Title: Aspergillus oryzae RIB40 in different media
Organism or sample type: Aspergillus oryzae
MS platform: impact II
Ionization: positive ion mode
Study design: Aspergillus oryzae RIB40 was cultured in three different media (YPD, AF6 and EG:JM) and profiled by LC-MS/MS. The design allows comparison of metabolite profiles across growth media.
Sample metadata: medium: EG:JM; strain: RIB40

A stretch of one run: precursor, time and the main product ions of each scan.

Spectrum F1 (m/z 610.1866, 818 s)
VS [above 50% of base peak]: 318.2397, 355.0695
S [20-50%]: 221.0813, 266.9974, 281.0498, 356.0706, 357.0678, 606.4304
M [5-20%]: 133.0809, 607.5287

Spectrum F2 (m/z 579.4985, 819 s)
VS [above 50% of base peak]: 575.4158, 579.4984
S [20-50%]: 576.4192
M [5-20%]: 133.0811, 577.3779, 577.4186
W [below 5%]: 177.1079, 283.2614, 288.2527, 296.2570

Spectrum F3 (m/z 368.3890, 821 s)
VS [above 50% of base peak]: 368.3885
S [20-50%]: 256.2615
M [5-20%]: 257.2648, 283.2616, 320.2553, 324.3258
W [below 5%]: 194.1109, 280.1505, 321.2587, 325.3289

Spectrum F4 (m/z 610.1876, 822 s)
VS [above 50% of base peak]: 318.2392, 355.0694
S [20-50%]: 221.0814, 266.9978, 281.0497, 356.0699, 606.4305
M [5-20%]: 285.0079, 357.0678, 400.9854

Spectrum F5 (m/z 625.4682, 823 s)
VS [above 50% of base peak]: 623.3801, 625.4679
M [5-20%]: 133.0810, 318.2395, 334.2358, 623.5247
W [below 5%]: 177.1079, 279.2279, 415.2553, 621.4072

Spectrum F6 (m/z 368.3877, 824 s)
VS [above 50% of base peak]: 368.3887
S [20-50%]: 256.2611, 320.2548, 324.3252
M [5-20%]: 283.2617, 325.3294
W [below 5%]: 244.1542, 257.2649, 280.1500, 321.2583

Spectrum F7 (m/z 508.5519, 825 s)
VS [above 50% of base peak]: 268.2982, 506.5317
S [20-50%]: 508.5451
M [5-20%]: 239.2343, 256.2613, 266.2825, 267.2859, 269.3015
W [below 5%]: 504.5158, 505.5196

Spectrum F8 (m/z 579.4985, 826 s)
VS [above 50% of base peak]: 579.4988
S [20-50%]: 575.4159, 576.4185
M [5-20%]: 227.1976, 577.3806, 577.4204
W [below 5%]: 122.0922, 133.0807, 177.1088, 283.2612

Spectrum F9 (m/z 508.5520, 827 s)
VS [above 50% of base peak]: 268.2982, 506.5317
S [20-50%]: 508.5460
M [5-20%]: 239.2342, 256.2614, 266.2825, 267.2859, 269.3017
W [below 5%]: 504.5159, 505.5202

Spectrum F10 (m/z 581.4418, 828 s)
VS [above 50% of base peak]: 579.3538, 579.4990
S [20-50%]: 581.4421
M [5-20%]: 133.0804, 177.1078, 318.2396, 371.2272, 534.5640
W [below 5%]: 122.0909, 577.3804

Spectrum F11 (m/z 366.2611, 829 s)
VS [above 50% of base peak]: 256.2616, 320.2555, 324.3258
S [20-50%]: 194.1111, 280.1512, 318.2407, 321.2594, 325.3283, 364.2456, 366.2600

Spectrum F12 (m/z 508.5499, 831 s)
VS [above 50% of base peak]: 268.2981, 506.5315
S [20-50%]: 508.5464
M [5-20%]: 239.2340, 256.2613, 266.2824, 267.2857, 269.3015
W [below 5%]: 504.5159, 505.5193

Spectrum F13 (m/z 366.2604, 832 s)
VS [above 50% of base peak]: 320.2546, 324.3250
S [20-50%]: 244.1542, 256.2613, 318.2397, 321.2584
M [5-20%]: 176.1390, 194.1113, 280.1508, 325.3271

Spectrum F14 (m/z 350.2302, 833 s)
VS [above 50% of base peak]: 222.1068, 236.1231, 248.1233, 350.2306
S [20-50%]: 246.1440, 276.1560, 290.1687, 304.1861, 347.1634, 348.2137

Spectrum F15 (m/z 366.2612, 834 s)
VS [above 50% of base peak]: 320.2545, 324.3254
S [20-50%]: 256.2614, 318.2389
M [5-20%]: 176.1392, 244.1541, 280.1508, 321.2579, 364.2448, 366.2621

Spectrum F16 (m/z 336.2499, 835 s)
VS [above 50% of base peak]: 220.1276, 336.2498
S [20-50%]: 240.2658, 280.2620, 333.1892, 334.2343
M [5-20%]: 178.1544, 206.1114, 296.3300, 332.2120

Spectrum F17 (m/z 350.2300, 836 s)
VS [above 50% of base peak]: 194.1113, 236.1232, 248.1230, 276.1554, 350.2312
S [20-50%]: 206.1115, 222.1057, 234.1082, 347.1678, 348.2141

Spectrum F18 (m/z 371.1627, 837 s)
VS [above 50% of base peak]: 368.4254
S [20-50%]: 283.2622, 324.3256, 369.4286, 371.1631
M [5-20%]: 256.2617, 284.2653, 325.3290, 368.3892, 369.2975

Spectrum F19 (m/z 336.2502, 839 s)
VS [above 50% of base peak]: 220.1275
S [20-50%]: 206.1116, 240.2658, 334.2337, 336.2501
M [5-20%]: 215.0323, 280.2618, 297.2874, 333.1497, 333.1879

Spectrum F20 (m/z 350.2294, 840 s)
VS [above 50% of base peak]: 194.1119, 220.1277, 234.1067, 236.1232, 248.1227, 251.0337, 350.2296
S [20-50%]: 276.1544, 307.3112, 347.3322

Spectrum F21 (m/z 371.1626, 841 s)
VS [above 50% of base peak]: 283.2616, 368.4250
S [20-50%]: 324.3253, 369.4284, 371.1624
M [5-20%]: 232.0894, 284.2654, 325.3287, 368.3890, 369.2978

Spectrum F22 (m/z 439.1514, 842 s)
VS [above 50% of base peak]: 371.1628
M [5-20%]: 372.1662, 437.2369
W [below 5%]: 232.0890, 373.1621, 383.1839, 389.1739

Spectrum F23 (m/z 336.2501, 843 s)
VS [above 50% of base peak]: 220.1278, 240.2652
S [20-50%]: 206.1109, 241.2688, 278.2456, 280.2624, 296.2928, 297.2882, 333.1891, 336.2504

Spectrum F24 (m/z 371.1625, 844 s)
VS [above 50% of base peak]: 283.2616, 324.3252, 368.4249
S [20-50%]: 325.3286, 369.4283, 371.1624
M [5-20%]: 232.0888, 284.2650, 369.2972
W [below 5%]: 368.3892

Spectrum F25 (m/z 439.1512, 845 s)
VS [above 50% of base peak]: 371.1626
M [5-20%]: 372.1657, 437.2370
W [below 5%]: 158.1492, 232.0893, 340.3202, 373.1621, 389.1732, 396.3837

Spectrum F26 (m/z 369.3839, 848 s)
VS [above 50% of base peak]: 324.3253
S [20-50%]: 283.2614, 325.3288
M [5-20%]: 137.1024, 320.2549
W [below 5%]: 194.1109, 284.2658, 321.2588, 326.3317, 369.3860

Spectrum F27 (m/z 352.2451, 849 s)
VS [above 50% of base peak]: 349.1832, 350.2299, 352.2454
S [20-50%]: 233.1732, 302.2442, 303.2475, 304.2589, 350.2654
M [5-20%]: 194.1113, 248.1229

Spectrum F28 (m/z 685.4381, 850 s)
VS [above 50% of base peak]: 685.4392
S [20-50%]: 371.1627
M [5-20%]: 233.1733, 318.2389, 496.2723, 552.3346, 553.3375, 608.3993, 609.3987, 664.4612

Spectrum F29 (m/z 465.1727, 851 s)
VS [above 50% of base peak]: 218.0560, 232.0729, 260.1049, 311.0232, 325.0396, 383.1184
S [20-50%]: 220.0521, 233.0801, 246.0888, 401.1291

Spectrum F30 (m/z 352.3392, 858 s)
VS [above 50% of base peak]: 254.8670
S [20-50%]: 164.8681, 272.8773, 349.1825
M [5-20%]: 137.1019, 168.8636, 200.8549, 210.8762, 255.8675, 258.8613

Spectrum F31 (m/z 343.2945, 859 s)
VS [above 50% of base peak]: 240.2296
S [20-50%]: 258.8609, 261.8690, 263.2357, 279.2307, 280.2616, 327.2008
M [5-20%]: 241.2321, 276.8719, 302.2446

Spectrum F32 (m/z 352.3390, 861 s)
VS [above 50% of base peak]: 133.9237, 172.8568, 194.1107, 200.8619, 254.8655, 272.8767, 349.1829
S [20-50%]: 218.8656, 221.8538, 230.8863

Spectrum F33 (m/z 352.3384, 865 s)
VS [above 50% of base peak]: 172.8580, 254.8654
S [20-50%]: 141.9525, 168.8630, 169.0165, 190.8692, 200.8624, 230.8631, 232.7688, 329.2719

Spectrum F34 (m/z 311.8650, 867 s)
VS [above 50% of base peak]: 265.8586, 277.2145, 283.8697, 293.2097
S [20-50%]: 254.8658, 272.8774, 275.1987, 279.2303, 293.8639, 295.2253

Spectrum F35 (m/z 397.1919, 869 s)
VS [above 50% of base peak]: 141.9525, 169.9978
S [20-50%]: 155.9826, 190.8678, 210.0080, 218.8619, 229.8579, 236.8321, 295.2740, 296.2950

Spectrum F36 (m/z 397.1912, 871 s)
VS [above 50% of base peak]: 158.1486, 169.9955, 244.7910, 252.0659, 253.9958, 279.7704, 294.7660, 296.7624, 306.7575, 314.7741

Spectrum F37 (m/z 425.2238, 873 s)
VS [above 50% of base peak]: 131.9246, 137.1022, 155.9824, 169.9982, 172.8570, 184.0140, 224.0347, 233.1739
S [20-50%]: 300.8041, 382.0872

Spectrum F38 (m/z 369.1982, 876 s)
VS [above 50% of base peak]: 154.9963, 155.9820, 185.8899, 201.8620, 207.8307, 215.9742, 244.7936, 253.9962, 260.8093, 306.7601

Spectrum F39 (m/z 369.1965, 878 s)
VS [above 50% of base peak]: 172.8589, 190.8688, 192.9577, 202.9531, 203.9000, 205.8532, 221.8668, 242.7968, 244.7914, 253.9948

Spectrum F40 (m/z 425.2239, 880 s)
VS [above 50% of base peak]: 169.9978, 233.1737, 310.1582
S [20-50%]: 184.0161, 266.1678, 311.1605, 336.1728, 338.1898, 341.1976, 346.1369

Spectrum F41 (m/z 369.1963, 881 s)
VS [above 50% of base peak]: 185.8882, 190.8680, 200.8641, 201.8609, 208.8369, 244.7935, 248.8303, 253.9974, 262.8010, 280.8148

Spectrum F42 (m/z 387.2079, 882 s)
VS [above 50% of base peak]: 149.0188
M [5-20%]: 148.9274, 208.8800, 214.8926, 217.8600, 228.0287, 234.9821, 242.8421, 266.8614, 315.1443

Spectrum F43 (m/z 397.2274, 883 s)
VS [above 50% of base peak]: 141.9520, 169.9979, 184.0150, 198.0301, 310.1608, 311.9395, 335.1902
S [20-50%]: 212.0457, 266.1654, 380.4143

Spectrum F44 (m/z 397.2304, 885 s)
VS [above 50% of base peak]: 141.9529, 310.1595, 335.1894
S [20-50%]: 184.0150, 240.0777, 266.1660, 311.1597, 313.1667, 356.0664, 393.2973

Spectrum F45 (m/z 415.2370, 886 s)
VS [above 50% of base peak]: 149.0194, 170.0004, 200.8644, 212.0437, 214.8696, 218.8652, 224.0452, 242.0449, 268.1014, 372.1746

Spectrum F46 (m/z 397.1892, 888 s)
VS [above 50% of base peak]: 141.9528, 167.9817, 203.8907, 253.9964, 273.8438
S [20-50%]: 113.9698, 188.0097, 246.8821, 311.1658, 315.8383

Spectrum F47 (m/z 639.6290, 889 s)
VS [above 50% of base peak]: 311.3110, 329.3235, 605.4303
S [20-50%]: 227.2145, 241.2311, 273.2571, 311.8621, 330.3313, 472.7071, 606.4306

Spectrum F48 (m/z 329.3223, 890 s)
VS [above 50% of base peak]: 244.7940, 262.8045, 285.2767
S [20-50%]: 183.0976, 243.8035, 245.8032, 250.8549, 263.8139, 285.8233, 286.8319

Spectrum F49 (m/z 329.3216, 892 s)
VS [above 50% of base peak]: 244.7946, 262.8041
S [20-50%]: 235.8343, 245.8021, 248.8563, 254.8666, 263.8126, 272.8044, 285.2756
M [5-20%]: 242.7970

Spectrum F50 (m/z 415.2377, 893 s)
VS [above 50% of base peak]: 141.9674, 160.9854, 169.9979, 172.8575, 190.8672, 226.8934, 242.8572, 246.8578, 252.8267, 319.7809

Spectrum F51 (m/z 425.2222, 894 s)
VS [above 50% of base peak]: 310.1572, 338.1885, 405.1756
S [20-50%]: 184.0122, 346.1345, 369.1965, 387.1650, 387.2069, 405.2171, 406.1755

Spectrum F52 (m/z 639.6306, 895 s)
VS [above 50% of base peak]: 639.6320
M [5-20%]: 311.3128, 329.3244, 507.3189, 605.4292, 606.4312
W [below 5%]: 312.3126, 371.3143, 578.7194, 607.4303

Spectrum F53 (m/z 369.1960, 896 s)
VS [above 50% of base peak]: 155.9823, 190.8680, 201.8610, 210.0063, 224.8319, 253.9953, 265.8576
S [20-50%]: 113.9598, 174.9650, 250.8459

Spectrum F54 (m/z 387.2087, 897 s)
VS [above 50% of base peak]: 149.0200
S [20-50%]: 167.0290, 241.1760, 275.8855, 309.9430, 310.1603, 310.9089, 347.8210, 371.2284, 385.3487

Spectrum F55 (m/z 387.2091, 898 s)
VS [above 50% of base peak]: 149.0181
S [20-50%]: 221.8635, 281.0486
M [5-20%]: 213.8849, 221.9943, 225.8156, 236.8290, 250.8986, 255.8307, 273.8417

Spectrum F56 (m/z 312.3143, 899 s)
VS [above 50% of base peak]: 256.2593
S [20-50%]: 165.8693, 180.8392, 185.8894, 190.8345, 203.8980
M [5-20%]: 169.8633, 172.8585, 208.8454, 213.8946

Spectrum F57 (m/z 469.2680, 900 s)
VS [above 50% of base peak]: 141.9533, 169.9979
S [20-50%]: 184.0134, 210.1029, 226.0614, 240.0784, 318.7896, 336.1953
M [5-20%]: 255.0937, 338.1902

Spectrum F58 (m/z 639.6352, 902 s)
VS [above 50% of base peak]: 133.0444, 311.3108, 329.3232
S [20-50%]: 119.0288, 149.0392, 171.1519, 259.2418, 273.2573, 405.3212, 605.4274

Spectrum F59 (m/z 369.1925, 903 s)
VS [above 50% of base peak]: 215.9748, 227.1246
S [20-50%]: 198.0305, 212.0461, 226.0607, 228.1278, 240.0762, 253.9949, 254.0937, 311.8674

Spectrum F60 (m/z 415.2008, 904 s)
VS [above 50% of base peak]: 271.1516, 310.1564, 338.1909
S [20-50%]: 244.9439, 311.1597, 370.2005, 373.1935, 377.7951, 397.2936, 413.2690

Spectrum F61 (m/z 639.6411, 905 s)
VS [above 50% of base peak]: 149.0403, 311.3118, 329.3224
S [20-50%]: 133.0435, 199.1817, 215.9734, 312.3153, 318.7903, 605.4311, 607.4297

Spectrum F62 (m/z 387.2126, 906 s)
VS [above 50% of base peak]: 149.0182
M [5-20%]: 129.0511, 169.9969, 172.8581, 201.8610, 232.8248, 255.8293, 256.8275, 258.8207, 315.8546

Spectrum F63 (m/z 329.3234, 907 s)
VS [above 50% of base peak]: 244.7934, 246.8598, 285.2787
S [20-50%]: 217.8561, 225.8386, 244.8634, 245.8048, 246.7930, 247.8012, 262.8036

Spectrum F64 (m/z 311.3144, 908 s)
VS [above 50% of base peak]: 254.8658, 256.2616
S [20-50%]: 221.9131, 224.8296, 225.0419, 242.8402, 248.8309, 248.8573, 268.9097, 272.8767

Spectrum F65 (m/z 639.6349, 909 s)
VS [above 50% of base peak]: 639.6319
M [5-20%]: 311.3108, 329.3217, 507.3199, 605.4301, 606.4286
W [below 5%]: 133.0443, 388.3120, 508.3246, 607.4344

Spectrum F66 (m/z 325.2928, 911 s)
VS [above 50% of base peak]: 242.7969, 260.8085
S [20-50%]: 225.8378, 234.8601, 244.7948, 246.7913, 262.8062, 270.8040, 285.2779, 325.2910

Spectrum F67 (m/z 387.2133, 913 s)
VS [above 50% of base peak]: 149.0180
S [20-50%]: 167.0297, 241.1768, 310.1554
M [5-20%]: 129.0500, 159.9621, 240.0764, 254.8617, 346.0398, 387.2086

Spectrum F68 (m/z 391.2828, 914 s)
VS [above 50% of base peak]: 149.0186
S [20-50%]: 311.1659
M [5-20%]: 167.0098, 192.9556, 235.9977, 273.8454, 309.1456, 325.8853, 332.7441, 334.8035

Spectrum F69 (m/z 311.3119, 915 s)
VS [above 50% of base peak]: 254.8648, 256.2618, 265.8566, 272.8794, 279.2286
S [20-50%]: 213.9637, 267.8599, 268.9086, 286.9191, 293.8665

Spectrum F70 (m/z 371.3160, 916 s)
VS [above 50% of base peak]: 227.1261, 253.9970, 368.3909
S [20-50%]: 129.0482, 198.0309, 212.0459, 226.0615, 240.0798, 254.0936, 254.9992

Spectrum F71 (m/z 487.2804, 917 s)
VS [above 50% of base peak]: 173.9796, 238.9621, 262.0269, 296.8029, 300.0674, 335.1912, 338.1868, 424.1582, 427.0915, 444.2556

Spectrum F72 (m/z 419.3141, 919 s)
VS [above 50% of base peak]: 149.0183, 339.1972, 357.2072
S [20-50%]: 294.1255, 302.8535, 310.1561, 329.1640, 352.8198, 357.8100, 398.2206

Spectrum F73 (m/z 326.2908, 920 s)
VS [above 50% of base peak]: 162.8287, 215.8628, 279.0925
S [20-50%]: 163.1441, 172.8581, 201.0459, 209.1125, 227.8395, 242.7966, 270.2776

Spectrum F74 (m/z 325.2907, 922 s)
VS [above 50% of base peak]: 162.8289, 172.8584, 185.8894, 190.8357, 235.8331, 237.8743, 242.7964, 279.0919, 284.2945
S [20-50%]: 262.8064

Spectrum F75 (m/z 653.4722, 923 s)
VS [above 50% of base peak]: 152.0521, 329.3214, 639.6339
S [20-50%]: 133.0444, 262.0277, 311.3124, 318.7922, 371.3142, 479.0277, 496.7055

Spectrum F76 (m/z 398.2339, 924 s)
VS [above 50% of base peak]: 155.9822, 169.9984, 182.0704, 184.0143, 198.0305, 240.0768, 253.9966, 257.0776, 310.1573, 335.1907

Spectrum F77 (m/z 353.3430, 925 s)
VS [above 50% of base peak]: 227.1967, 280.1307
S [20-50%]: 184.0022, 189.9572, 190.8714, 204.8278, 208.8350, 224.8309, 252.8684, 266.7951

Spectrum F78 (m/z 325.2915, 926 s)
VS [above 50% of base peak]: 242.7967, 283.8243, 285.2775, 325.2899
S [20-50%]: 174.9878, 183.0982, 244.7948, 245.8001, 267.8985, 279.0909

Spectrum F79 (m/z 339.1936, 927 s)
VS [above 50% of base peak]: 282.2766, 283.2790, 325.2913
S [20-50%]: 236.8309, 255.8314, 265.8591, 284.2926, 295.1909, 301.8366, 336.1962

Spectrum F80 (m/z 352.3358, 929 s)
VS [above 50% of base peak]: 190.8668, 202.8698, 225.8015, 227.1974
S [20-50%]: 116.0499, 131.0999, 145.9602, 210.0305, 223.0467, 232.7709

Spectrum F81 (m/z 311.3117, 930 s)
VS [above 50% of base peak]: 160.9853, 162.8275, 203.9000, 256.2592
S [20-50%]: 194.8656, 205.8517, 212.8645, 219.9165, 221.9110, 227.8803

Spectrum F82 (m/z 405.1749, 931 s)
VS [above 50% of base peak]: 328.1682, 369.1946, 387.2068
S [20-50%]: 198.0299, 223.0600, 226.0622, 254.0932, 310.1569, 326.1742, 364.1879

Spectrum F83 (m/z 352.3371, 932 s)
VS [above 50% of base peak]: 172.8577, 190.8689, 190.8842
S [20-50%]: 197.0470, 210.0326, 228.2009, 250.7780, 251.0025, 257.0924, 261.1847

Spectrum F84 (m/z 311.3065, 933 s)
VS [above 50% of base peak]: 254.8669, 256.2606, 279.2293
S [20-50%]: 195.9528, 268.9064, 272.8777, 273.8783, 277.2144, 280.2365, 294.2406

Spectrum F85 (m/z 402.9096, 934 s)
VS [above 50% of base peak]: 211.1414, 283.1319, 302.8551, 308.1424, 310.1568, 319.1758, 335.1925, 354.8539, 355.1949, 388.3107

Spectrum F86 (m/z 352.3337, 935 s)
VS [above 50% of base peak]: 175.8593, 227.1997, 273.8363, 280.1275
S [20-50%]: 113.0738, 139.0792, 189.1627, 254.8640, 272.9031, 319.1748

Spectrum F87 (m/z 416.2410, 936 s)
VS [above 50% of base peak]: 271.1523
S [20-50%]: 149.0182, 211.1414, 295.1944, 312.8178, 328.1718, 330.8796, 336.1708, 339.1959, 413.2664

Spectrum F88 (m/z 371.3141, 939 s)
VS [above 50% of base peak]: 253.9957, 368.3892
S [20-50%]: 129.0486, 165.0853, 185.9444, 192.9582, 215.9751, 227.1266, 265.8554, 345.2245

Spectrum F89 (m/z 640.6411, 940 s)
VS [above 50% of base peak]: 640.6345
S [20-50%]: 329.3239
M [5-20%]: 311.3103, 330.3266, 371.3169, 387.3112, 507.3170, 508.3241, 605.4301, 606.4304

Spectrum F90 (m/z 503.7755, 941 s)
VS [above 50% of base peak]: 205.9452, 213.9780, 223.9553, 338.1881, 427.0872, 445.1053, 463.0626, 463.2094, 464.0726, 465.0678

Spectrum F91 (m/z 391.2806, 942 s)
VS [above 50% of base peak]: 149.0184, 311.1638
S [20-50%]: 167.0294, 313.1681, 329.1794
M [5-20%]: 129.0492, 150.0215, 259.1861, 335.7908, 336.1743

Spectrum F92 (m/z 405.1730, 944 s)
VS [above 50% of base peak]: 310.1595, 328.1693, 369.1959
S [20-50%]: 211.1400, 254.0951, 267.8585, 346.1815, 364.1902, 367.2034, 387.2058

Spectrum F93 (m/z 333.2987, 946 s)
VS [above 50% of base peak]: 207.9238, 246.8599, 247.8625, 254.8641, 255.2317, 272.8764, 295.1949, 300.8720, 313.2029, 318.8839

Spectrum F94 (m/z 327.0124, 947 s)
VS [above 50% of base peak]: 285.2763, 325.2923
S [20-50%]: 174.9874, 183.0976, 242.7981, 244.7940, 279.0909, 282.2780, 303.2892, 311.3107

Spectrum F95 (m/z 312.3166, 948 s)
VS [above 50% of base peak]: 256.2605
S [20-50%]: 151.9333, 229.8292, 254.2464, 272.8765, 273.8773, 277.2155, 294.2389
M [5-20%]: 242.8416, 250.8988

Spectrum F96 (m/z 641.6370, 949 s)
VS [above 50% of base peak]: 639.6320
M [5-20%]: 311.3117, 312.3149, 329.3226, 371.3167, 605.4341, 641.6341
W [below 5%]: 330.3237, 508.3216, 606.4286

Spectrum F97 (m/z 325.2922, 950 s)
VS [above 50% of base peak]: 242.7967, 279.0914, 285.2786, 325.2914
S [20-50%]: 174.9881, 183.0971, 244.7954, 245.8931, 275.8862, 282.2797

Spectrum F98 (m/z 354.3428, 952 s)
VS [above 50% of base peak]: 311.3114, 329.3227
S [20-50%]: 127.0891, 213.1991, 241.2320, 309.2958, 312.3146, 330.3263
M [5-20%]: 227.2157, 283.2794

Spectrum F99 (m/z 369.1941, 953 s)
VS [above 50% of base peak]: 172.0000, 176.9812, 202.9523, 210.0485, 253.8365, 253.9989, 254.8394, 282.0630
S [20-50%]: 155.9555, 267.9958

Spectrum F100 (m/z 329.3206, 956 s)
VS [above 50% of base peak]: 165.1221, 244.7922, 246.8596, 270.2795, 285.2764
S [20-50%]: 247.7935, 248.8555, 254.8658, 255.2293, 263.9086
